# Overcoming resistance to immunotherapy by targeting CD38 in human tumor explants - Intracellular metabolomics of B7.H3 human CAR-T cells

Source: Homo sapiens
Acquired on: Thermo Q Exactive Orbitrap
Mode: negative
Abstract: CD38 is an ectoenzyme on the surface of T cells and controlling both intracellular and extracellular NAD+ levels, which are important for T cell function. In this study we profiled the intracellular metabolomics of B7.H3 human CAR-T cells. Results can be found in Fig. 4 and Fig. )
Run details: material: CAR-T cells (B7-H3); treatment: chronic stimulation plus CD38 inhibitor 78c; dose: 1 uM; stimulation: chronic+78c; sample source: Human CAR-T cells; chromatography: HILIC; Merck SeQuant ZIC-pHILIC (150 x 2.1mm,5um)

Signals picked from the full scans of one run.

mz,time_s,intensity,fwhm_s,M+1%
200.024,565,3.6e5,12,-
113.035,565,3.4e5,13,-
348.061,565,3.2e5,14,-
571.052,565,2.7e5,8,-
463.016,565,2.4e5,10,-
546.109,565,2.4e5,9,-
361.021,565,2.4e5,12,-
393.013,565,2.3e5,14,-
540.993,565,2.1e5,7,-
79.957,565,1.9e5,9,-
122.975,565,1.8e5,14,-
395.009,565,1.7e5,8,-
506.039,565,1.7e5,6,-
507.079,565,1.6e5,6,-
197.006,566,1.1e6,15,-
418.092,566,5.6e5,14,-
347.025,566,3.5e5,23,-
265.019,566,2.1e5,22,-
175.031,567,1.5e6,15,-
175.035,567,1.2e6,14,-
253.002,567,1.0e6,16,-
175.085,567,7.1e5,17,-
175.049,567,5.2e5,9,-
234.991,567,3.6e5,16,-
157.014,567,3.0e5,32,-
520.034,567,2.7e5,10,-
381.024,567,2.5e5,9,-
357.027,567,2.5e5,10,-
345.027,567,2.4e5,15,-
389.033,567,2.2e5,15,-
334.046,567,1.9e5,12,-
348.046,567,1.8e5,14,-
174.998,569,5.9e5,10,-
372.030,569,4.7e5,14,-
395.020,569,3.0e5,14,-
389.012,569,2.5e5,10,-
309.046,570,6.5e5,24,-
443.078,570,2.4e5,15,-
445.090,570,1.8e5,3,-
175.001,571,3.9e5,14,-
175.051,571,2.9e5,6,-
336.057,571,2.7e5,15,-
193.035,571,1.8e5,26,-
161.045,572,8.6e5,12,-
224.056,572,1.9e5,30,-
86.025,573,2.5e5,16,-
385.062,574,9.4e5,23,17
194.045,574,1.8e5,22,-
324.065,574,1.7e5,36,-
293.098,576,2.5e5,44,-
135.056,576,1.8e5,29,-
167.046,577,4.1e5,24,-
185.056,577,1.9e5,22,-
227.067,577,1.9e5,15,-
275.088,578,6.3e5,22,14
251.040,578,5.2e5,29,-
257.077,578,3.5e5,15,-
162.960,578,3.5e5,15,-
301.067,578,3.0e5,15,-
257.030,579,5.6e5,17,-
229.046,579,2.5e5,14,-
298.913,579,2.0e5,16,-
171.030,580,1.4e6,13,7
152.980,580,2.2e5,15,-
276.931,580,2.2e5,45,-
289.067,580,2.0e5,22,-
291.072,581,2.7e5,16,-
153.019,583,7.4e5,16,-
141.019,583,4.3e5,16,-
336.898,583,2.7e5,38,-
272.088,583,1.9e5,15,-
435.042,583,1.6e5,8,-
201.040,584,6.8e5,46,-
365.053,584,3.6e5,15,-
328.058,584,3.3e5,13,-
80.965,584,2.5e5,153,-
183.029,584,2.4e5,43,-
170.009,584,2.4e5,20,-
197.056,584,2.1e5,14,-
228.931,584,1.8e5,17,-
108.042,585,1.1e6,12,-
203.019,585,8.5e5,17,-
104.035,585,6.4e5,10,-
74.025,585,5.0e5,14,-
77.028,585,3.7e5,12,-
236.030,585,2.7e5,9,-
185.009,585,2.4e5,27,-
331.062,585,1.7e5,14,-
305.032,585,1.6e5,12,-
215.019,586,5.1e5,24,-
314.965,586,3.1e5,21,-
332.975,586,2.0e5,21,-
255.062,587,2.7e5,28,-
248.077,587,2.4e5,36,-
351.037,587,2.1e5,16,-
343.030,588,1.1e6,20,19
305.051,588,7.9e5,49,-
391.088,588,7.3e5,21,-
236.987,588,3.7e5,21,-
159.030,588,3.6e5,16,-
266.998,588,2.8e5,13,-
144.030,588,2.0e5,23,-
383.083,588,2.0e5,8,-
174.012,588,1.8e5,43,-
198.040,588,1.6e5,38,-
247.045,590,1.4e6,30,-
333.046,590,6.2e5,16,-
321.046,590,5.7e5,20,-
320.062,590,5.6e5,27,-
151.051,590,3.7e5,24,-
184.001,590,3.6e5,13,-
405.067,590,3.6e5,24,-
344.975,590,3.3e5,14,-
130.087,590,3.3e5,96,-
146.041,590,3.2e5,9,-
249.061,590,3.0e5,13,-
205.035,590,2.9e5,34,-
212.056,590,2.8e5,38,-
427.035,590,1.9e5,23,-
262.056,590,1.9e5,17,-
321.094,591,7.3e5,8,-
107.066,591,6.6e5,10,-
290.051,591,4.0e5,10,-
343.076,591,2.6e5,9,-
246.061,591,2.2e5,24,-
369.046,591,1.9e5,38,-
292.067,591,1.9e5,17,-
276.072,591,1.8e5,38,-
182.058,592,7.6e5,13,-
337.062,592,6.7e5,9,-
130.051,592,5.7e5,13,-
231.014,592,3.1e5,20,-
211.072,592,2.9e5,15,-
360.055,592,2.8e5,12,-
353.036,592,2.8e5,10,-
147.043,592,2.8e5,10,-
154.027,592,2.4e5,13,-
320.011,592,2.2e5,12,-
409.098,593,9.2e5,17,17
134.049,593,8.5e5,10,-
244.059,593,5.6e5,12,-
159.041,593,4.8e5,26,-
265.056,593,4.0e5,27,-
151.056,593,3.7e5,12,-
250.019,593,3.1e5,10,-
362.109,593,2.8e5,26,-
274.056,593,2.2e5,34,-
163.051,593,2.2e5,14,-
257.041,593,2.0e5,14,-
248.049,593,1.7e5,31,-
181.061,594,4.4e5,16,-
162.040,594,4.1e5,29,-
208.020,594,3.9e5,14,-
359.043,594,2.9e5,12,-
232.046,594,2.1e5,21,-
230.066,594,2.1e5,31,-
90.971,594,1.7e5,130,-
244.046,594,1.6e5,21,-
401.959,594,1.6e5,12,-
275.040,595,1.4e6,27,12
327.046,595,1.3e6,14,10
216.051,595,3.5e5,13,-
230.078,595,3.0e5,14,-
123.056,595,2.4e5,29,-
271.056,595,1.8e5,15,-
282.993,595,1.7e5,37,-
221.061,595,1.6e5,10,-
189.040,596,6.1e5,12,-
225.051,596,2.6e5,16,-
182.009,596,1.9e5,17,-
233.924,596,1.6e5,30,-
300.049,596,1.6e5,12,-
301.065,598,3.2e5,9,-
558.064,598,2.8e5,13,-
288.949,599,4.4e5,33,-
480.183,599,3.1e5,10,-
210.972,599,3.0e5,36,-
273.072,599,2.7e5,24,-
170.997,599,1.9e5,37,-
287.049,600,3.7e5,8,-
292.060,601,3.7e5,8,-
188.067,601,2.8e5,16,-
194.004,601,1.8e5,8,-
346.039,601,1.6e5,8,-
154.012,602,7.6e5,9,-
88.040,602,4.5e5,13,-
159.022,602,4.3e5,9,-
136.037,602,3.2e5,9,-
194.905,602,3.1e5,22,-
459.007,602,2.9e5,21,-
477.069,602,1.6e5,23,-
212.020,603,4.5e5,15,-
335.062,603,2.8e5,21,-
240.051,603,2.5e5,41,-
169.014,603,2.4e5,49,-
181.014,603,2.2e5,21,-
213.001,603,2.1e5,13,-
92.047,603,1.9e5,12,-
363.033,605,9.7e5,9,12
192.988,605,3.1e5,10,-
